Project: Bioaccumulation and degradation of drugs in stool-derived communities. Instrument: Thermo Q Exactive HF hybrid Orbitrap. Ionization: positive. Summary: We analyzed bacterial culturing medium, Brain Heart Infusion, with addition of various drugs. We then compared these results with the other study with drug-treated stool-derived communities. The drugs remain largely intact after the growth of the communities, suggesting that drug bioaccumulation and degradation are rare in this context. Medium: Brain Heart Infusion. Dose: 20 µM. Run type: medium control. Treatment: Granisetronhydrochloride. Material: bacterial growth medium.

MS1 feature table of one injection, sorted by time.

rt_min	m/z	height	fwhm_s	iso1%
2.45	157.1022	8.6e5	2	-
2.45	241.1548	8.5e5	2	-
2.45	120.0657	7.9e5	5	-
2.45	134.0313	7.5e5	2	-
2.45	751.3659	7.4e5	2	-
2.45	112.1033	5.5e5	2	-
2.45	408.2247	5.4e5	3	-
2.45	442.2663	4.4e5	3	-
2.45	205.0971	3.8e5	2	-
2.45	475.2556	3.5e5	3	-
2.45	619.2906	4.6e6	3	36
2.45	195.1606	2.8e6	3	-
2.45	221.0920	1.9e6	3	-
2.45	126.1027	1.2e6	2	-
2.45	306.1470	1.2e6	3	-
2.45	357.1769	1.1e6	4	-
2.45	217.1184	6.2e5	3	-
2.45	199.1078	4.6e5	3	-
2.45	675.4195	4.5e5	2	-
2.45	444.2820	4.5e5	2	-
2.45	121.0843	4.4e5	3	-
2.45	368.2294	4.1e5	3	-
2.46	157.0973	1.4e6	3	-
2.46	155.0815	1.4e6	3	-
2.46	201.1235	6.5e5	3	-
2.46	185.0921	6.2e5	2	-
2.46	316.1503	5.1e5	3	-
2.46	84.2664	4.5e5	3	-
2.46	382.2450	4.5e5	3	-
2.46	229.0932	4.2e5	2	-
2.46	377.1917	4.1e5	3	-
2.47	72.4882	2.3e6	3	-
2.47	274.1761	1.5e6	3	-
2.47	270.1560	1.5e6	5	-
2.47	72.4895	1.4e6	2	-
2.47	652.9047	1.4e6	2	-
2.47	84.0812	1.3e6	3	-
2.47	357.2132	1.2e6	3	18
2.47	289.1395	1.1e6	3	-
2.47	163.0979	1.0e6	3	-
2.47	326.7053	9.2e5	2	-
2.47	163.1023	7.3e5	2	-
2.47	72.5997	6.9e5	2	-
2.47	263.1717	6.8e5	2	-
2.47	130.0500	5.3e5	2	-
2.47	300.2027	5.0e5	3	-
2.47	364.1884	4.7e5	3	-
2.47	375.2125	4.6e5	2	-
2.47	350.1728	4.6e5	3	-
2.47	370.1739	4.5e5	3	-
2.47	229.1185	4.3e5	3	-
2.47	244.1294	3.8e5	3	-
2.47	378.2024	3.8e6	3	17
2.47	411.2602	3.6e6	3	24
2.47	286.1761	3.6e6	3	13
2.47	472.2767	2.2e6	2	23
2.47	330.2025	2.1e6	3	20
2.47	86.0605	1.9e6	3	-
2.47	546.2923	1.7e6	2	32
2.47	373.2446	1.5e6	4	-
2.47	449.2393	1.5e6	3	-
2.47	429.2708	1.4e6	3	-
2.47	698.4086	1.2e6	3	29
2.47	470.2975	1.0e6	4	44
2.47	103.0869	9.8e5	2	-
2.47	365.1921	9.5e5	3	-
2.47	218.1023	7.8e5	2	-
2.47	158.0812	7.8e5	2	-
2.47	415.2550	7.7e5	3	-
2.47	359.2289	6.4e5	3	-
2.47	198.1238	5.8e5	2	-
2.47	447.2268	5.7e5	3	-
2.47	525.3031	5.6e5	2	-
2.47	176.0917	5.2e5	3	-
2.47	254.1137	5.1e5	3	-
2.47	440.2504	4.6e5	2	-
2.47	226.0822	4.5e5	2	-
2.47	708.4300	4.4e5	2	-
2.47	540.3081	4.3e5	2	-
2.47	147.0894	4.2e5	2	-
2.47	238.1074	3.9e5	2	-
2.47	123.0555	3.9e5	4	-
2.48	659.3400	3.9e6	3	40
2.48	780.3900	3.5e6	2	40
2.48	130.0864	3.1e6	2	-
2.48	181.0971	2.7e6	2	-
2.48	245.1608	2.1e6	2	-
2.48	245.1497	1.6e6	2	-
2.48	187.1077	1.6e6	3	-
2.48	245.1243	1.5e6	2	-
2.48	367.1499	1.4e6	2	-
2.48	354.2000	1.3e6	2	-
2.48	141.0658	1.2e6	3	-
2.48	262.1186	1.2e6	2	-
2.48	310.1740	9.6e5	3	-
2.48	568.2745	8.6e5	1	-
2.48	74.9306	8.2e5	1	-
2.48	720.3903	7.2e5	1	-
2.48	620.2722	7.0e5	1	-
2.48	156.0767	6.3e5	2	-
2.48	224.1756	6.3e5	2	-
2.48	446.2608	6.0e5	2	-
2.48	312.1916	4.8e5	2	-
2.48	226.1186	4.4e5	2	-
2.48	385.2080	3.8e5	3	-
2.49	696.3673	3.0e6	1	31
2.49	686.3987	2.9e6	3	43
2.49	681.3216	2.0e6	4	-
2.49	328.1392	1.3e6	4	13
2.49	122.0635	1.0e6	2	-
2.49	89.0713	9.2e5	2	-
2.49	105.0371	5.9e5	3	-
2.49	588.3031	4.2e5	2	-
2.50	225.1211	3.3e6	4	10
2.50	551.2998	2.0e6	2	54
2.50	222.1213	1.2e6	2	-
2.50	183.1128	7.2e5	2	-
2.50	709.3833	5.8e5	2	-
2.50	134.1127	5.5e5	2	-
2.50	562.7919	4.6e5	3	-
2.50	247.1030	2.0e6	4	-
2.50	243.1340	2.0e6	3	-
2.50	607.2753	1.4e6	2	67
2.50	730.3619	1.3e6	3	-
2.50	525.2668	1.3e6	3	30
2.50	315.0902	1.3e6	4	13
2.50	259.1031	9.5e5	3	-
2.50	245.0896	8.8e5	3	-
2.50	383.0778	8.4e5	3	-
2.50	641.2692	7.3e5	4	67
2.50	201.0869	7.2e5	2	-
2.50	165.0134	6.7e5	3	-
2.50	327.0903	4.5e5	2	-
2.50	300.9883	4.0e5	2	-
2.51	124.0870	1.5e6	4	-
2.51	702.8636	1.1e6	3	-
2.51	267.0717	8.2e5	2	-
2.51	335.0590	5.6e5	2	-
2.51	675.2632	5.3e5	3	55
2.51	798.3496	4.9e5	2	-
2.51	362.0198	4.0e6	2	17
2.51	245.0509	3.2e6	2	-
2.51	313.0382	2.1e6	2	-
2.51	381.0256	1.7e6	2	-
2.51	634.8761	1.6e6	3	-
2.51	547.2488	1.4e6	3	24
2.51	350.1210	1.0e6	3	-
2.51	770.8502	7.5e5	3	-
2.51	449.0130	6.9e5	2	-
2.51	838.8381	5.2e5	3	-
2.51	105.0426	5.0e5	3	-
2.51	709.2557	4.6e5	2	76
2.51	372.1029	4.1e5	2	-
2.51	307.0835	4.0e5	1	-
2.52	498.9013	4.3e6	3	9
2.52	501.9874	4.1e6	2	12
2.52	294.0323	2.7e6	2	13
2.52	566.8887	2.6e6	3	10
2.52	86.0602	2.3e6	2	-
2.52	185.1148	2.3e6	4	9
2.52	569.9746	2.0e6	2	-
2.52	236.0715	1.8e6	3	-
2.52	136.0757	1.7e6	2	-
2.52	301.1106	1.5e6	2	-
2.52	176.0658	1.4e6	3	-
2.52	170.1004	1.4e6	2	-
2.52	165.0546	1.3e6	2	-
2.52	637.9619	1.2e6	2	-
2.52	437.0857	1.1e6	2	-
2.52	430.0075	1.0e6	2	-
2.52	369.0986	8.8e5	2	-
2.52	132.0033	7.6e5	2	-
2.52	505.0728	7.5e5	2	-
2.52	573.0604	7.4e5	2	-
2.52	705.9496	7.3e5	2	-
2.52	569.2309	7.2e5	2	-
2.52	773.9360	6.8e5	2	-
2.52	215.1268	6.3e5	2	-
2.52	703.3037	6.1e5	3	-
2.52	203.0766	6.0e5	2	-
2.52	641.0477	5.8e5	2	-
2.52	163.0473	5.2e5	2	-
2.52	497.9948	4.7e5	2	-
2.52	236.1118	4.3e5	1	-
2.52	608.2775	4.0e5	3	-
2.52	523.2118	4.0e5	2	-
2.52	74.5054	3.6e5	2	-
2.53	146.1176	4.5e6	3	8
2.53	126.1366	3.3e6	3	-
2.53	206.0401	9.1e5	2	-
2.53	399.2349	7.5e5	3	-
2.53	80.1314	5.5e5	3	-
2.53	218.1514	5.4e5	3	-
2.53	312.0406	4.7e5	3	-
2.54	369.0621	1.1e6	3	-
2.54	313.0746	9.6e5	2	-
2.54	284.0093	7.1e5	2	-
2.54	381.0619	6.8e5	2	-
2.54	555.2452	5.7e5	6	36
2.54	363.9968	5.7e5	2	-
2.54	541.1679	3.8e5	2	-
2.54	416.1392	3.6e5	2	-
2.55	148.0345	3.8e6	2	-
2.55	228.0219	2.8e6	2	-
2.55	377.9760	2.6e6	2	-
2.55	301.0747	2.5e6	2	-
2.55	296.0093	2.2e6	2	-
2.55	445.9637	1.8e6	2	-
2.55	499.1777	1.8e6	3	28
2.55	497.2041	1.7e6	3	23
2.55	180.0743	1.5e6	3	-
2.55	216.0220	1.4e6	2	-
2.55	277.1134	1.4e6	3	-
2.55	521.1596	1.0e6	3	-
2.55	345.1008	9.3e5	3	-
2.55	296.1583	8.0e5	3	-
2.55	513.9510	7.6e5	2	-
2.55	340.1845	7.4e5	2	-
2.55	330.1400	6.8e5	3	-
2.55	394.1584	6.7e5	3	-
2.55	275.0613	6.4e5	3	-
2.55	338.1692	6.2e5	4	-
2.55	338.1187	6.1e5	3	-
2.55	519.1857	6.0e5	3	-
2.55	589.1463	5.8e5	2	-
2.55	263.0979	5.6e5	3	-
2.55	356.1795	5.4e5	4	-
2.55	402.1245	5.1e5	1	-
2.55	467.1752	5.0e5	4	-
2.55	331.0856	4.8e5	2	-
2.55	265.0594	4.7e5	2	-
2.55	304.1243	4.3e5	2	-
2.55	475.2222	3.0e6	3	24
2.55	221.0954	2.4e6	4	13
2.55	249.0846	1.4e6	3	-
2.55	272.1603	1.3e6	3	-
2.55	316.1868	1.3e6	6	-
2.55	225.0346	1.0e6	3	-
2.55	380.1429	9.9e5	3	-
2.55	209.0921	9.8e5	4	-
2.55	186.0873	9.6e5	4	-
2.55	491.2502	9.5e5	4	33
2.55	318.2023	9.5e5	3	-
2.55	274.1763	9.4e5	4	-
2.55	402.2347	9.0e5	5	-
2.55	245.1496	8.2e5	4	-
2.55	271.0400	8.1e5	3	-
2.55	318.1484	8.1e5	3	-
2.55	372.1766	7.8e5	4	-
2.55	212.1087	7.3e5	3	-
2.55	536.2695	6.2e5	3	-
2.55	215.0404	6.1e5	2	-
2.55	382.1954	6.1e5	3	-
2.55	373.1590	6.0e5	3	-
2.55	424.2168	6.0e5	3	-
2.55	379.0462	6.0e5	2	-
2.55	398.1274	4.0e5	3	-
2.55	163.1097	3.5e5	2	-
2.56	184.0944	3.4e6	3	-
2.56	325.0384	2.8e6	2	-
2.56	311.0589	1.9e6	2	-
2.56	167.0815	1.7e6	4	-
2.56	255.1316	1.5e6	5	-
2.56	393.0255	9.8e5	1	-
2.56	376.1867	9.3e5	5	-
2.56	68.0500	8.0e5	4	-
2.56	383.2288	5.6e5	3	-
2.56	344.1454	5.0e5	2	-
2.56	290.1087	4.6e5	2	-
2.57	69.0340	3.6e6	3	-
2.57	354.0772	2.9e6	2	15
2.57	247.0802	2.7e6	4	-
2.57	303.0563	2.6e6	2	-
2.57	227.1026	2.4e6	3	-
2.57	199.1078	2.2e6	3	-
2.57	358.1608	1.8e6	3	-
2.57	360.2130	1.6e6	3	-
2.57	514.2873	1.5e6	3	22
2.57	501.2194	1.4e6	3	-
2.57	523.1999	1.0e6	2	-
2.57	552.2156	7.4e5	2	-
2.57	173.0922	7.4e5	4	-
2.57	143.1180	7.2e5	3	-
2.57	153.0659	7.1e5	4	-
2.57	324.0590	6.5e5	2	-
2.57	374.2284	6.2e5	3	-
2.57	328.1502	6.1e5	2	-
2.57	358.1972	5.1e5	6	-
2.57	597.2899	5.0e5	2	-
2.57	384.1126	4.6e5	5	-
2.57	648.2625	4.1e5	2	-
2.57	375.1873	3.8e5	2	-
2.57	288.1068	4.6e6	2	-
2.57	205.0683	2.9e6	2	-
2.57	433.2423	2.4e6	5	31
2.57	530.2337	2.2e6	2	23
2.57	101.0600	2.2e6	3	-
2.57	100.0760	2.1e6	4	-
2.57	571.2721	1.6e6	2	-
2.57	274.0913	1.5e6	2	-
2.57	626.2798	1.5e6	3	30
2.57	445.1929	1.4e6	4	-
2.57	277.0900	1.2e6	2	-
2.57	231.0978	9.0e5	3	-
2.57	126.0221	8.7e5	3	-
2.57	593.2541	8.1e5	2	-
2.57	431.1884	7.9e5	1	-
2.57	326.1693	7.8e5	4	-
2.57	243.0775	7.6e5	3	-
2.57	418.1456	7.3e5	2	-
2.57	518.2455	7.2e5	2	-
2.57	244.0794	7.1e5	1	-
2.57	105.0679	7.0e5	3	-
2.57	650.3108	6.9e5	2	-
2.57	197.0533	6.8e5	3	-
2.57	138.0526	6.7e5	2	-
2.57	116.4218	5.5e5	2	-
2.57	80.0499	5.2e5	4	-
2.57	370.1412	4.9e5	3	-
2.57	429.1982	4.8e5	3	-
2.57	264.1079	4.6e5	3	-
2.57	348.1591	4.0e5	4	-
2.58	225.0982	4.6e6	2	8
2.58	312.1530	3.5e6	2	-
2.58	316.1367	3.5e6	3	14
2.58	229.1183	2.8e6	2	-
2.58	371.2290	2.5e6	3	22
2.58	365.1797	2.4e6	2	-
2.58	379.1951	1.6e6	2	-
2.58	327.1165	1.4e6	2	-
2.58	243.1339	1.3e6	3	-
2.58	553.3342	1.3e6	2	33
2.58	628.3298	1.2e6	2	-
2.58	499.2201	9.5e5	2	-
2.58	477.2371	9.0e5	2	-
2.58	275.1003	7.5e5	2	-
2.58	405.2121	7.4e5	3	-
2.58	273.0881	6.7e5	2	-
2.58	510.2330	5.6e5	2	-
2.58	102.0916	5.3e5	6	-
2.58	244.0927	5.1e5	4	-
2.58	212.0918	4.9e5	4	-
2.58	468.2821	4.0e5	2	-
2.58	389.2397	3.7e5	2	-
2.59	706.3744	4.1e6	2	35
2.59	130.0500	2.1e6	7	-
2.59	276.1442	2.0e6	3	-
2.59	354.1644	1.9e6	2	-
2.59	557.8186	1.8e6	2	54
2.59	236.9981	1.3e6	2	-
2.59	607.3063	1.3e6	2	-
2.59	128.0707	1.2e6	10	-
2.59	326.1821	1.2e6	3	-
2.59	378.1271	1.1e6	2	-
2.59	281.1133	1.0e6	2	-
2.59	381.2112	9.1e5	2	-
2.59	198.0973	8.5e5	3	-
2.59	174.0873	8.0e5	3	-
2.59	132.0769	8.0e5	2	-
2.59	452.2482	7.5e5	2	-
2.59	647.3877	6.1e5	2	-
2.59	742.3986	5.8e5	2	-
2.59	224.0918	4.9e5	2	-
2.59	305.1344	4.8e5	3	-
2.59	367.1954	4.3e5	4	-
2.59	252.1091	4.5e6	4	-
2.59	356.1452	3.8e6	2	12
2.59	346.1974	3.6e6	2	17
2.59	295.1288	3.1e6	2	-
2.59	329.1818	2.7e6	5	13
2.59	690.3433	2.7e6	2	34
2.59	148.0968	2.4e6	3	-
2.59	281.0743	2.2e6	2	-
2.59	728.3048	1.7e6	3	46
2.59	359.2289	1.5e6	3	-
2.59	325.1483	1.4e6	2	-
2.59	330.1296	1.3e6	2	-
2.59	395.2029	1.1e6	3	-
2.59	218.1135	1.1e6	2	-
2.59	334.1972	9.3e5	6	-
2.59	342.1639	9.1e5	3	-
2.59	365.1920	9.0e5	2	-
2.59	561.2856	8.9e5	2	-
2.59	111.5895	8.7e5	2	-
2.59	215.0162	7.7e5	2	-
2.59	368.1800	7.6e5	2	-
2.59	421.2556	7.0e5	2	-
2.59	377.1923	6.9e5	2	-
2.59	324.1552	6.8e5	3	-
2.59	401.2390	6.4e5	3	-
2.59	422.2136	6.4e5	2	-
2.59	329.2185	6.0e5	3	-
2.59	380.1813	5.6e5	2	-
2.59	315.1550	5.1e5	7	-
2.59	160.0968	5.0e5	3	-
2.59	270.1447	4.6e5	2	-
2.59	433.2105	4.5e5	4	-
2.59	173.1285	4.4e5	8	-
2.59	229.1295	4.4e5	2	-
2.59	382.7083	4.3e5	2	-
